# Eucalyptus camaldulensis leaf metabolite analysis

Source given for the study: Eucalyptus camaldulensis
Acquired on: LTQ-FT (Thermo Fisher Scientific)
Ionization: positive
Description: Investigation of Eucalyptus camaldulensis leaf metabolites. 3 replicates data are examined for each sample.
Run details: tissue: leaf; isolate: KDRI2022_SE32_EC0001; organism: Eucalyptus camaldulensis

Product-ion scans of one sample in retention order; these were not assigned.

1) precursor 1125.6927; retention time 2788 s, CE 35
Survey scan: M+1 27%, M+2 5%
{"peaks": [[1067.646, 100], [1066.625, 99], [1107.704, 28], [1106.686, 21], [995.800, 6], [996.689, 6], [1039.671, 4]]}

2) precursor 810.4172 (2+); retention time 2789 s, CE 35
{"peaks": [[736.377, 100], [736.987, 73], [679.811, 47], [680.446, 40], [1164.519, 29], [722.616, 23], [666.106, 22], [787.872, 18], [1165.583, 15], [788.532, 14], [1221.551, 13], [793.222, 13], [1065.544, 11], [727.797, 8], [1066.529, 8], [994.480, 6], [1222.579, 6], [794.157, 5], [801.653, 5]]}

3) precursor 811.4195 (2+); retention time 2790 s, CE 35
{"peaks": [[736.722, 100], [680.509, 41], [737.531, 22], [679.860, 18], [788.614, 17], [722.756, 15], [1165.567, 15], [666.214, 14], [1164.537, 13], [793.284, 7], [1222.545, 7], [1065.494, 6], [787.873, 6], [1066.522, 6], [794.123, 5], [727.771, 5], [1221.546, 5], [1166.584, 4], [801.764, 4]]}

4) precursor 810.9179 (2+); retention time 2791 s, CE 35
{"peaks": [[736.641, 100], [680.062, 48], [1164.540, 16], [666.088, 14], [722.604, 13], [787.914, 11], [1165.543, 10], [788.600, 9], [1065.501, 8], [1221.571, 7], [793.576, 7], [1222.547, 5], [680.962, 4], [727.729, 4]]}

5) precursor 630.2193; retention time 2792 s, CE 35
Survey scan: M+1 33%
{"peaks": [[380.155, 100], [324.099, 12]]}

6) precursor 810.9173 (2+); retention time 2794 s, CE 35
{"peaks": [[736.337, 100], [680.062, 91], [736.965, 88], [1164.518, 29], [666.102, 27], [722.618, 26], [787.899, 19], [1165.557, 15], [788.617, 15], [793.242, 14], [1065.514, 14], [1221.579, 11], [681.039, 9], [1222.594, 8], [1066.560, 7], [801.602, 7], [994.486, 6], [727.665, 6], [666.896, 4]]}

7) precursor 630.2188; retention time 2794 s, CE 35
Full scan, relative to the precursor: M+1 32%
{"peaks": [[380.108, 100], [324.068, 11]]}

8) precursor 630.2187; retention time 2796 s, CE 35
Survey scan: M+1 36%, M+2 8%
{"peaks": [[380.109, 100], [324.174, 12]]}

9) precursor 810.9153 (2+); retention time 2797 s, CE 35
{"peaks": [[736.567, 100], [680.075, 49], [1164.560, 20], [666.124, 16], [722.635, 14], [788.530, 11], [787.868, 10], [737.477, 8], [793.645, 8], [1165.620, 7], [1065.510, 7], [680.937, 7], [1221.502, 6], [1222.632, 5], [728.034, 4]]}

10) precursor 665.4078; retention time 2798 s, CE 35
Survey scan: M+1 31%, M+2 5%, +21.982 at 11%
{"peaks": [[453.232, 100], [407.369, 35], [435.374, 16], [647.244, 15], [389.379, 10], [409.369, 7], [443.259, 7]]}

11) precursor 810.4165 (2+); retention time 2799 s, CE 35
{"peaks": [[736.349, 100], [680.108, 91], [737.004, 68], [788.116, 29], [1164.534, 27], [666.125, 21], [1165.577, 15], [793.208, 13], [1221.545, 12], [722.392, 12], [723.019, 11], [1065.526, 11], [727.722, 7], [793.956, 6], [1222.579, 6], [994.454, 6], [801.653, 5], [1066.506, 5], [308.177, 4]]}

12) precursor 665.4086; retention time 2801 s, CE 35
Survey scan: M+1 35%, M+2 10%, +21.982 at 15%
{"peaks": [[453.318, 100], [407.341, 35], [435.327, 15], [647.217, 15], [409.395, 8], [443.200, 8], [389.408, 8], [425.422, 6]]}

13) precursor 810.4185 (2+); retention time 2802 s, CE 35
{"peaks": [[736.383, 100], [680.091, 83], [737.040, 81], [788.125, 33], [1164.533, 26], [666.033, 23], [1165.561, 20], [722.440, 15], [793.245, 12], [1221.565, 12], [1065.457, 11], [681.025, 9], [723.077, 9], [1222.583, 9], [801.685, 8], [994.480, 7], [793.960, 6], [671.364, 6], [1066.507, 6], [728.297, 5], [727.577, 5], [666.928, 4]]}

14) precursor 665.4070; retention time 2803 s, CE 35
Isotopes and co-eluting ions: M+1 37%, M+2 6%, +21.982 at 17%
{"peaks": [[453.215, 100], [407.281, 32], [435.283, 16], [647.277, 15], [389.296, 11], [409.425, 8], [443.257, 7], [629.270, 5], [351.269, 4]]}

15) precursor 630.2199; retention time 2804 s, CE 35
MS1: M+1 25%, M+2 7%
{"peaks": [[380.107, 100], [324.072, 12]]}

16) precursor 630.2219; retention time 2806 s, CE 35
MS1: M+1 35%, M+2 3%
{"peaks": [[380.140, 100], [324.101, 12]]}

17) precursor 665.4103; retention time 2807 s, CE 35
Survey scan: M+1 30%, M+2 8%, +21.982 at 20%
{"peaks": [[453.293, 100], [407.364, 33], [647.413, 23], [435.398, 14], [443.220, 9], [409.362, 7], [629.029, 6], [351.278, 5], [425.234, 5], [621.346, 4]]}

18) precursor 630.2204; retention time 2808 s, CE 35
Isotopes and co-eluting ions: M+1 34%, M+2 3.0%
{"peaks": [[380.183, 100], [324.117, 12]]}

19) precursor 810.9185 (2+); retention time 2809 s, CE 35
{"peaks": [[736.363, 100], [737.019, 66], [679.852, 52], [680.491, 38], [1164.538, 26], [722.677, 23], [787.923, 16], [1165.584, 16], [793.237, 14], [665.904, 13], [1065.470, 12], [788.592, 12], [1221.578, 11], [666.523, 10], [727.677, 7], [1066.522, 7], [801.692, 7], [1222.576, 6], [994.436, 6], [794.052, 5]]}

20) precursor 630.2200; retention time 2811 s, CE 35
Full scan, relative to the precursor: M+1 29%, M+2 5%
{"peaks": [[380.145, 100], [324.072, 13]]}

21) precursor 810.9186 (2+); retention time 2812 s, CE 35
{"peaks": [[736.383, 100], [680.061, 91], [737.004, 73], [788.120, 28], [1164.537, 26], [666.105, 23], [722.622, 21], [1165.598, 14], [793.220, 13], [1221.602, 12], [1065.503, 12], [727.756, 8], [680.910, 7], [994.460, 6], [1222.630, 6], [1066.516, 6], [995.506, 4], [308.193, 4]]}

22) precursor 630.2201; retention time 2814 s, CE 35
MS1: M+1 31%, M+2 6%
{"peaks": [[380.163, 100], [324.064, 12]]}

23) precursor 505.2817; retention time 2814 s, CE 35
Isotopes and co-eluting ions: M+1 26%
{"peaks": [[469.239, 100], [487.121, 85], [251.121, 19], [219.219, 16], [287.207, 12], [333.131, 7], [447.348, 5], [195.060, 5], [445.304, 5], [461.361, 5], [488.420, 4], [237.001, 4], [451.169, 4]]}

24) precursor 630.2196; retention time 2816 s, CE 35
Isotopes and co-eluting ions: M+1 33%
{"peaks": [[380.135, 100], [324.109, 12]]}

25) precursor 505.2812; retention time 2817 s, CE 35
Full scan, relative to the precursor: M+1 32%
{"peaks": [[469.164, 100], [487.204, 80], [219.217, 18], [251.099, 9], [195.090, 8], [287.264, 7], [447.377, 6], [451.202, 5]]}

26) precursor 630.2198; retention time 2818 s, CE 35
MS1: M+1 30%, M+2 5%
{"peaks": [[380.163, 100], [324.088, 12]]}

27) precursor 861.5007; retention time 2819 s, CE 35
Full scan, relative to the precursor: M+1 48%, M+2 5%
{"peaks": [[775.416, 100], [843.458, 35], [551.298, 27], [815.582, 16], [763.407, 10], [695.541, 10]]}

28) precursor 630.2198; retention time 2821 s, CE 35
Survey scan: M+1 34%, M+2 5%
{"peaks": [[380.165, 100], [324.103, 12]]}

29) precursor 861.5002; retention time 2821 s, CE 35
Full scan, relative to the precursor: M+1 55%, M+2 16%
{"peaks": [[775.427, 100], [843.463, 38], [551.287, 30], [815.478, 17], [763.377, 9], [695.550, 7], [733.417, 4]]}

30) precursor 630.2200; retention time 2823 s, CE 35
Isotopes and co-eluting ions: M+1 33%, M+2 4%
{"peaks": [[380.147, 100], [324.139, 12]]}

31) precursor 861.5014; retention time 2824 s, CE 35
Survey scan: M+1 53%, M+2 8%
{"peaks": [[775.420, 100], [843.478, 37], [551.327, 27], [815.436, 13], [763.427, 11], [733.351, 6]]}

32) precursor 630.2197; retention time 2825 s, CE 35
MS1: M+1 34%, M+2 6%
{"peaks": [[380.152, 100], [324.092, 13]]}

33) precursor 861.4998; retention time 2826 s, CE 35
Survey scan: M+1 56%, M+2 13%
{"peaks": [[775.432, 100], [843.541, 30], [551.277, 26], [763.452, 13], [815.450, 10], [733.453, 7], [842.921, 5]]}

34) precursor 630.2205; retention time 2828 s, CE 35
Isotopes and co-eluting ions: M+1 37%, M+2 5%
{"peaks": [[380.163, 100], [324.075, 13]]}

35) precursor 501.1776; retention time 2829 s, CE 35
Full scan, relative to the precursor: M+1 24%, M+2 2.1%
{"peaks": [[251.135, 100], [195.059, 92], [193.052, 15]]}

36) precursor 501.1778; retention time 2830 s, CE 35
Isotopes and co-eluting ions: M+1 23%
{"peaks": [[251.115, 100], [195.027, 88], [193.023, 14]]}

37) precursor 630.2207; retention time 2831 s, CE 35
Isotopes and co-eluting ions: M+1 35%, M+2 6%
{"peaks": [[380.155, 100], [324.090, 12]]}

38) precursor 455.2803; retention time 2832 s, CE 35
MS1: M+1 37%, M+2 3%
{"peaks": [[195.050, 100], [251.069, 89], [233.084, 29], [205.195, 16], [275.120, 13], [247.145, 10], [399.203, 7], [273.316, 7], [437.370, 7], [193.108, 6]]}

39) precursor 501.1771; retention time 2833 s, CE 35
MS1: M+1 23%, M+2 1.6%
{"peaks": [[251.087, 100], [195.027, 88], [193.130, 15]]}

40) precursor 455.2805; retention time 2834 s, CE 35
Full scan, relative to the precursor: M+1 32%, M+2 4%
{"peaks": [[195.068, 100], [251.080, 86], [233.036, 32], [275.146, 12], [247.196, 11], [273.264, 7], [399.229, 7], [437.275, 6], [193.161, 6], [149.181, 5]]}

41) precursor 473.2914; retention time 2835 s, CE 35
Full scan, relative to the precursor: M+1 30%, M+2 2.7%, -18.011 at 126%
{"peaks": [[455.209, 100], [251.063, 96], [195.065, 83], [205.198, 12], [275.200, 6], [193.053, 6], [273.247, 5]]}

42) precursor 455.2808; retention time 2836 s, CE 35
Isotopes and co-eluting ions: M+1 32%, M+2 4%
{"peaks": [[195.050, 100], [251.037, 85], [233.106, 33], [275.160, 13], [247.118, 10], [399.268, 7], [273.236, 7], [193.117, 6], [437.242, 6], [329.186, 4]]}

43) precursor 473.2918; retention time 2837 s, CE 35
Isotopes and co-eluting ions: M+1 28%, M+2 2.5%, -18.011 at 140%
{"peaks": [[455.214, 100], [251.153, 97], [195.025, 82], [205.214, 11], [275.126, 7], [193.031, 6], [273.295, 6], [291.304, 4]]}

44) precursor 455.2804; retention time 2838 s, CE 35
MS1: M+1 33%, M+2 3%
{"peaks": [[195.024, 100], [251.033, 85], [233.070, 29], [205.166, 15], [275.111, 13], [247.142, 10], [399.179, 8], [273.332, 7], [193.028, 5], [437.304, 5], [149.148, 5]]}

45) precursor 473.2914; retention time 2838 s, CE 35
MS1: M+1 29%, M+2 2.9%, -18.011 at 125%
{"peaks": [[251.118, 100], [455.137, 99], [195.049, 87], [205.251, 13], [193.039, 6], [275.169, 6], [273.247, 6], [291.318, 4]]}

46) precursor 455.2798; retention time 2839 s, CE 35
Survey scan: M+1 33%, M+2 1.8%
{"peaks": [[195.049, 100], [251.048, 83], [233.077, 31], [205.237, 13], [275.095, 11], [247.171, 9], [273.235, 7], [399.167, 7], [193.101, 5], [437.262, 5], [329.171, 4]]}

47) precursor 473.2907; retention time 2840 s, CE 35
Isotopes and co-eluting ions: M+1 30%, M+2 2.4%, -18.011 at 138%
{"peaks": [[455.169, 100], [251.050, 99], [195.071, 83], [205.181, 13], [275.101, 7], [193.029, 5], [273.249, 5], [291.238, 5]]}

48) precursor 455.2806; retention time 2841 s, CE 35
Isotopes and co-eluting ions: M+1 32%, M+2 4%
{"peaks": [[195.044, 100], [251.091, 83], [233.075, 30], [205.245, 14], [275.139, 12], [247.127, 11], [399.274, 8], [273.328, 7], [193.090, 5], [437.268, 5]]}

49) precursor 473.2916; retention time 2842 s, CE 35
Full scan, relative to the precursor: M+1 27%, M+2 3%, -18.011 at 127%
{"peaks": [[251.035, 100], [455.164, 98], [195.058, 90], [205.182, 14], [193.036, 8], [275.194, 7], [273.251, 6]]}

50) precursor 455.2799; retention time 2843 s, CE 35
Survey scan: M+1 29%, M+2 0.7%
{"peaks": [[195.046, 100], [251.149, 88], [233.088, 29], [205.229, 14], [275.120, 12], [247.118, 9], [399.293, 7], [193.045, 7], [273.295, 5], [437.270, 5], [329.283, 4]]}

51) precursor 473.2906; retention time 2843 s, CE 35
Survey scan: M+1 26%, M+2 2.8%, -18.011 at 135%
{"peaks": [[455.159, 100], [251.141, 96], [195.051, 86], [205.199, 14], [275.122, 7], [193.041, 6], [273.270, 5], [291.197, 4]]}
